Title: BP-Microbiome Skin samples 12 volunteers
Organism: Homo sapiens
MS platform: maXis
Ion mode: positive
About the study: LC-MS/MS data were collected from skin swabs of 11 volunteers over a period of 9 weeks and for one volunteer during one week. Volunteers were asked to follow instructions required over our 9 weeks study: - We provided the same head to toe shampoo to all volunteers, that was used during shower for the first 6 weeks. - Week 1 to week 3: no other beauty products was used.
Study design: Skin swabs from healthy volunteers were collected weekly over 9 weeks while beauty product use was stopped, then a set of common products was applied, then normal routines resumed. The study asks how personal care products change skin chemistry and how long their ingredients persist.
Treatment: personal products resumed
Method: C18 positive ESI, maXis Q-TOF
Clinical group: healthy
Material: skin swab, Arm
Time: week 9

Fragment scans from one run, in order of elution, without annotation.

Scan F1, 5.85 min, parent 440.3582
115.109[483], 133.086[296], 157.087[301], 173.154[286], 175.141[251], 187.071[291], 203.142[340], 209.133[246], 211.185[256], 264.062[251], 285.138[281], 331.119[310], 405.290[473], 419.182[241], 421.412[286], 423.175[325], 423.324[1000], 424.340[310]

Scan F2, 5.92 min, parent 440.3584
107.087[456], 119.084[464], 169.122[496], 173.095[520], 175.141[552], 183.141[680], 200.204[472], 205.159[472], 225.163[552], 233.055[632], 236.106[520], 254.146[496], 256.099[480], 278.255[488], 361.234[464], 405.278[624], 423.337[1000], 424.321[496]

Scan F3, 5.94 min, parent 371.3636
91.093[132], 104.070[138], 147.926[127], 151.114[138], 175.120[171], 213.058[127], 226.216[130], 227.196[171], 255.199[156], 263.236[174], 282.278[1000], 282.345[169], 283.281[177], 307.193[135], 314.092[127], 321.142[127], 355.248[140], 371.361[252]

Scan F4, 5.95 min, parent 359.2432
116.068[254], 123.113[222], 125.095[206], 133.097[210], 152.075[230], 154.138[310], 163.078[464], 203.122[222], 211.136[298], 217.134[214], 218.149[210], 245.066[210], 282.276[1000], 283.286[238], 293.724[234], 305.204[230], 340.719[210], 357.344[440]

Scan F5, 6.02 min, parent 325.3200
109.104[93], 117.077[101], 149.045[88], 153.071[96], 163.167[98], 169.191[108], 179.107[98], 195.181[81], 215.030[91], 229.099[90], 231.230[218], 248.263[125], 264.207[88], 291.073[98], 308.232[112], 323.183[88], 323.304[84], 325.324[1000]

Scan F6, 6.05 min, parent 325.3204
95.047[149], 95.084[131], 125.096[113], 142.935[149], 151.110[108], 171.079[136], 211.029[136], 223.131[123], 231.256[131], 248.261[146], 265.210[159], 279.231[157], 279.281[129], 281.296[172], 291.199[134], 309.179[116], 312.168[149], 325.318[1000]

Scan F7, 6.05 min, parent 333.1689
85.064[283], 137.097[307], 149.058[1000], 152.011[184], 153.089[203], 171.012[203], 215.182[175], 253.219[632], 254.213[198], 279.231[222], 295.202[278], 301.147[222], 313.181[245], 315.217[184], 315.842[198], 331.196[462], 331.228[160], 333.166[274]

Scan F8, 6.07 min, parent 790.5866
117.090[1000], 123.116[436], 133.082[547], 175.130[461], 177.117[598], 226.852[461], 233.180[778], 284.075[496], 317.059[487], 338.093[461], 351.224[461], 455.213[427], 626.321[470], 692.808[479], 769.422[461], 774.409[436], 774.567[419], 790.590[966]

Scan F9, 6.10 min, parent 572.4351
89.056[271], 133.086[665], 143.106[381], 151.105[284], 211.199[275], 219.137[280], 223.139[275], 227.166[303], 276.206[271], 302.221[293], 341.204[293], 369.227[289], 397.211[275], 397.298[312], 537.350[312], 537.382[358], 555.404[372], 572.435[1000]

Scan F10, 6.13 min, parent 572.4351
89.059[458], 89.079[550], 102.066[467], 119.086[583], 125.098[1000], 140.062[483], 227.166[517], 231.138[500], 273.246[492], 293.213[508], 303.085[667], 365.219[517], 381.245[475], 383.212[500], 396.165[633], 555.412[650], 570.305[500], 572.429[767]

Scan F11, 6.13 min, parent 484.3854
107.087[503], 109.106[439], 123.116[388], 135.116[420], 140.064[720], 149.128[376], 200.153[363], 201.999[516], 230.957[357], 277.210[338], 280.194[357], 281.214[478], 327.192[580], 368.212[357], 467.358[707], 468.355[656], 482.254[382], 484.385[1000]

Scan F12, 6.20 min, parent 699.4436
101.064[248], 125.093[265], 133.086[301], 151.071[257], 155.112[257], 291.165[257], 358.033[257], 363.266[257], 367.145[270], 379.292[332], 408.253[305], 441.253[252], 490.353[261], 497.346[350], 511.338[274], 590.192[323], 654.217[252], 699.444[1000]

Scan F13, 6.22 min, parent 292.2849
80.947[824], 99.105[757], 131.082[770], 148.892[541], 149.026[392], 156.080[824], 161.187[392], 179.107[824], 209.159[608], 211.061[405], 221.119[730], 246.912[527], 250.933[608], 275.203[432], 275.260[811], 277.135[676], 277.211[649], 289.052[1000]

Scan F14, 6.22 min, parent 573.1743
99.048[155], 113.058[158], 123.047[191], 135.968[150], 139.078[148], 150.095[142], 206.088[158], 280.245[163], 282.278[155], 294.147[171], 301.147[163], 365.133[191], 399.171[181], 399.246[171], 447.312[148], 539.339[155], 570.352[178], 573.172[1000]

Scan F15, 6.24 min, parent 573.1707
121.064[252], 125.096[198], 141.087[185], 157.089[225], 178.150[191], 189.124[178], 227.160[201], 263.158[188], 277.218[208], 303.155[201], 365.125[235], 381.237[185], 397.227[191], 437.294[211], 528.996[181], 539.375[215], 551.782[252], 573.175[1000]

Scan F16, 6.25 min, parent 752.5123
133.087[776], 221.146[741], 222.934[647], 231.172[600], 274.194[765], 277.216[706], 283.271[647], 383.204[871], 469.295[659], 471.317[729], 552.324[647], 580.313[729], 609.338[1000], 635.424[577], 685.096[577], 687.888[600], 725.785[753], 752.516[600]

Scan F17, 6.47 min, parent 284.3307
76.077[22], 76.922[11], 81.067[17], 135.121[17], 151.144[17], 153.101[9], 155.144[12], 163.111[14], 170.980[11], 211.208[24], 219.216[18], 221.192[10], 223.228[11], 240.232[11], 268.270[15], 269.220[15], 269.279[11], 284.331[1000]

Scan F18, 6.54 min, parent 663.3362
133.088[58], 265.096[66], 305.269[59], 309.123[55], 311.254[55], 354.274[82], 371.170[63], 383.202[70], 395.189[59], 499.356[62], 539.268[60], 543.387[159], 544.386[61], 554.446[57], 583.427[90], 587.379[57], 661.450[74], 663.334[1000]

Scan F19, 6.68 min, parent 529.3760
87.081[337], 99.115[359], 121.106[402], 127.071[359], 199.142[353], 221.139[554], 243.151[348], 243.814[413], 271.132[380], 283.187[353], 327.202[337], 328.271[332], 343.772[446], 347.901[397], 415.280[652], 437.265[364], 472.315[424], 520.871[1000]

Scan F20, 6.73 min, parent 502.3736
99.117[326], 109.102[576], 125.058[343], 125.133[326], 133.086[337], 140.071[384], 151.103[390], 167.139[326], 199.097[326], 281.264[360], 291.273[326], 302.684[320], 333.242[395], 421.347[599], 485.351[849], 496.376[355], 500.325[326], 502.367[1000]

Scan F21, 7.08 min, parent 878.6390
89.061[317], 107.087[214], 118.092[263], 133.084[500], 172.006[248], 175.093[237], 177.114[233], 183.215[210], 343.263[214], 406.860[210], 413.245[214], 448.974[221], 452.240[225], 493.951[210], 739.408[244], 839.368[210], 875.521[233], 878.635[1000]

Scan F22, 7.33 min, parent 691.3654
85.069[63], 103.074[64], 133.084[109], 134.090[64], 141.075[65], 161.119[79], 177.053[65], 191.129[65], 237.112[63], 343.908[80], 364.289[84], 365.257[65], 419.956[69], 438.242[71], 571.422[195], 589.423[118], 680.893[69], 691.366[1000]

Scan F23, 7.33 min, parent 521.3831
89.059[1000], 99.079[447], 108.085[447], 111.081[507], 113.066[487], 133.089[447], 175.112[473], 199.127[487], 227.170[660], 239.155[593], 243.153[440], 265.164[513], 285.134[447], 417.247[440], 478.369[420], 512.877[653], 513.372[967], 513.871[633]

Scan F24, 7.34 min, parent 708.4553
83.055[395], 117.092[407], 124.119[407], 133.084[648], 146.092[420], 216.923[370], 283.177[580], 290.120[420], 292.193[395], 350.226[481], 382.200[364], 385.265[463], 403.239[420], 479.269[364], 608.406[407], 612.485[451], 628.497[1000], 695.101[376]

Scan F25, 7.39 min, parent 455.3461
85.103[382], 89.059[729], 102.064[399], 124.086[434], 141.170[439], 144.078[405], 177.112[584], 199.126[387], 210.112[804], 221.139[393], 232.140[434], 252.163[439], 340.199[1000], 349.228[405], 350.271[434], 439.346[625], 447.332[486], 455.342[688]

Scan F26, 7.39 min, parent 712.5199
89.063[586], 102.094[535], 115.109[1000], 167.044[535], 173.155[922], 177.111[802], 268.125[612], 281.243[655], 292.271[595], 295.208[569], 365.132[535], 379.907[552], 454.890[561], 497.372[535], 600.377[578], 630.378[552], 709.606[612], 712.511[957]

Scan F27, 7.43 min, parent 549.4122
133.104[513], 147.100[583], 166.123[443], 204.156[513], 213.160[418], 215.145[411], 219.125[500], 233.171[1000], 262.196[956], 271.214[443], 291.226[443], 311.193[829], 331.214[551], 339.228[437], 471.359[500], 540.911[620], 543.386[424], 547.414[563]

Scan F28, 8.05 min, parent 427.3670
90.061[204], 98.096[364], 98.112[224], 135.116[320], 149.131[326], 150.142[236], 153.100[521], 161.139[233], 163.147[204], 182.166[214], 198.169[201], 304.693[208], 307.674[201], 340.286[214], 367.333[588], 368.347[227], 425.389[204], 427.364[1000]

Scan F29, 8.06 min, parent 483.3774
125.098[110], 126.107[104], 140.076[112], 175.101[106], 179.144[106], 189.113[115], 191.108[106], 205.108[123], 239.151[130], 240.152[161], 309.186[104], 365.128[117], 366.897[104], 435.363[115], 467.341[134], 477.839[123], 481.359[335], 483.375[1000]

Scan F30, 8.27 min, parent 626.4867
131.071[487], 133.084[605], 159.132[538], 205.082[504], 209.116[597], 216.918[487], 217.135[613], 221.136[555], 224.153[555], 241.251[546], 331.206[496], 358.775[487], 379.257[521], 395.359[513], 399.242[571], 461.414[555], 522.814[580], 626.487[1000]

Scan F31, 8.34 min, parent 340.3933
90.873[109], 105.031[97], 137.134[85], 163.055[117], 163.152[95], 190.901[99], 208.906[81], 242.834[127], 252.226[103], 256.824[60], 302.805[50], 316.740[71], 322.158[65], 327.259[101], 337.227[87], 340.395[1000]

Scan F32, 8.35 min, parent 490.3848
81.030[190], 115.112[807], 117.091[330], 146.113[123], 157.122[122], 173.153[1000], 203.164[114], 214.152[274], 231.195[372], 233.176[142], 243.174[116], 249.204[116], 269.713[193], 272.198[154], 357.289[111], 387.272[117], 463.367[172], 482.371[190]

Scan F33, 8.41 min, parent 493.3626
97.101[369], 115.110[1000], 172.988[357], 173.154[542], 175.138[363], 185.136[911], 205.099[376], 214.153[471], 231.232[542], 243.173[433], 249.141[439], 293.207[376], 302.701[548], 302.974[388], 364.043[376], 435.139[401], 450.393[510], 490.269[401]

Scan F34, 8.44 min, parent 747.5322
81.031[589], 81.874[376], 115.109[422], 117.093[653], 133.084[642], 243.172[428], 273.175[399], 283.265[908], 284.262[584], 290.239[376], 301.216[902], 309.277[625], 327.752[699], 388.777[439], 390.767[387], 745.047[1000], 745.547[867], 747.530[601]

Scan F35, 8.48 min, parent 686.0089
101.098[628], 108.085[466], 117.093[750], 118.088[480], 144.073[480], 175.133[527], 233.171[1000], 251.189[736], 285.279[486], 295.188[540], 328.750[534], 336.753[574], 389.778[473], 397.235[513], 667.538[635], 679.313[513], 683.981[608], 686.010[473]

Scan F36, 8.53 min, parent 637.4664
87.079[767], 102.068[700], 111.071[744], 131.071[911], 155.182[811], 175.133[811], 177.113[911], 179.075[856], 185.138[722], 199.124[711], 267.166[711], 296.190[689], 319.133[700], 334.761[733], 571.184[711], 628.953[722], 635.489[711], 637.460[1000]

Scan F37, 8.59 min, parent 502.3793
115.115[645], 133.085[934], 136.086[803], 174.161[671], 195.198[1000], 231.244[711], 235.157[658], 243.156[882], 245.222[711], 271.184[671], 318.207[843], 362.218[711], 362.724[816], 365.125[763], 377.807[763], 420.800[685], 496.890[777], 497.887[698]

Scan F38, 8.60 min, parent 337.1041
140.062[101], 148.170[378], 252.997[155], 253.028[149], 285.178[101], 319.282[196], 335.190[243], 337.105[1000]

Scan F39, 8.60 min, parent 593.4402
101.096[438], 117.091[733], 166.095[486], 199.150[466], 203.142[486], 226.891[603], 229.157[432], 329.301[664], 355.345[452], 357.240[480], 397.384[1000], 398.390[617], 458.821[473], 516.488[425], 579.477[418], 587.919[500], 591.509[425], 593.443[452]

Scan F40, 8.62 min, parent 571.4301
95.084[544], 117.092[482], 133.088[723], 151.149[518], 161.129[544], 173.153[607], 177.112[518], 245.141[482], 260.822[706], 300.234[571], 303.210[562], 405.715[527], 478.274[482], 562.419[500], 568.399[527], 568.479[750], 569.474[1000], 571.422[839]

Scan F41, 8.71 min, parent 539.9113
81.031[141], 115.111[1000], 117.090[291], 118.098[145], 159.142[159], 173.152[731], 174.153[259], 175.130[211], 214.154[241], 231.191[277], 233.175[470], 249.208[267], 250.212[221], 298.747[197], 339.282[143], 349.256[141], 414.191[147], 535.297[145]

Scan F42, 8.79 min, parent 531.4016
90.977[420], 95.084[290], 97.060[340], 115.114[568], 117.091[383], 147.967[407], 173.154[667], 175.132[1000], 210.120[414], 213.111[364], 213.224[352], 255.228[296], 269.253[401], 301.068[389], 365.874[302], 407.301[321], 424.962[352], 531.406[407]

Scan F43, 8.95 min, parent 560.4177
82.945[451], 113.132[410], 115.110[1000], 117.088[812], 173.152[472], 175.101[368], 175.131[778], 203.159[528], 229.202[458], 253.215[396], 269.236[361], 279.207[465], 284.816[542], 422.874[382], 435.907[417], 446.816[521], 490.722[431], 537.018[396]

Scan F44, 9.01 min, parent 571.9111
101.095[182], 102.098[180], 115.111[1000], 117.091[323], 159.144[232], 173.152[674], 175.135[271], 185.132[180], 203.165[172], 214.154[510], 231.197[260], 232.188[177], 233.178[404], 243.174[341], 279.300[174], 289.244[211], 388.283[177], 545.509[188]

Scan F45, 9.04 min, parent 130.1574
111.020[304], 112.874[193], 115.963[122], 130.159[1000]

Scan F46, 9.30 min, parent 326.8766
90.976[483], 158.966[1000], 190.900[350], 207.212[408], 230.007[308], 261.893[383], 263.239[275], 278.876[608], 279.899[442], 282.322[400], 282.837[408], 300.902[550], 310.226[492], 316.108[208]

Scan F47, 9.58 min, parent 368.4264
101.060[56], 132.990[67], 159.968[36], 173.949[88], 184.889[123], 218.232[55], 225.205[45], 230.891[61], 235.835[49], 239.236[50], 242.847[59], 252.887[81], 269.821[59], 299.202[64], 304.337[57], 324.809[60], 344.060[56], 368.429[1000]

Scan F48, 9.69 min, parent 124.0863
91.022[88], 124.086[1000]

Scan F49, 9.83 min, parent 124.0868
123.088[84], 123.938[72], 123.961[84], 124.036[76], 124.086[1000], 124.112[107]

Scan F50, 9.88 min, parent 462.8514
82.988[398], 90.974[491], 120.983[508], 123.116[424], 127.149[542], 135.079[381], 158.964[1000], 226.952[848], 268.962[365], 292.153[347], 296.872[373], 324.901[373], 326.876[525], 331.061[347], 346.775[449], 348.855[441], 366.258[398], 421.355[441]

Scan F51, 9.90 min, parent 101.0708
101.071[1000]

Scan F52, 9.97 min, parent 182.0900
96.971[418], 97.966[577], 99.930[306], 113.977[294], 116.952[347], 118.943[329], 118.965[282], 137.076[388], 141.957[1000], 144.957[294], 150.059[365], 153.961[318], 158.970[294], 159.969[588], 163.964[418], 176.990[300], 177.980[294], 182.091[494]

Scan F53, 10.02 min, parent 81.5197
79.016[1000]
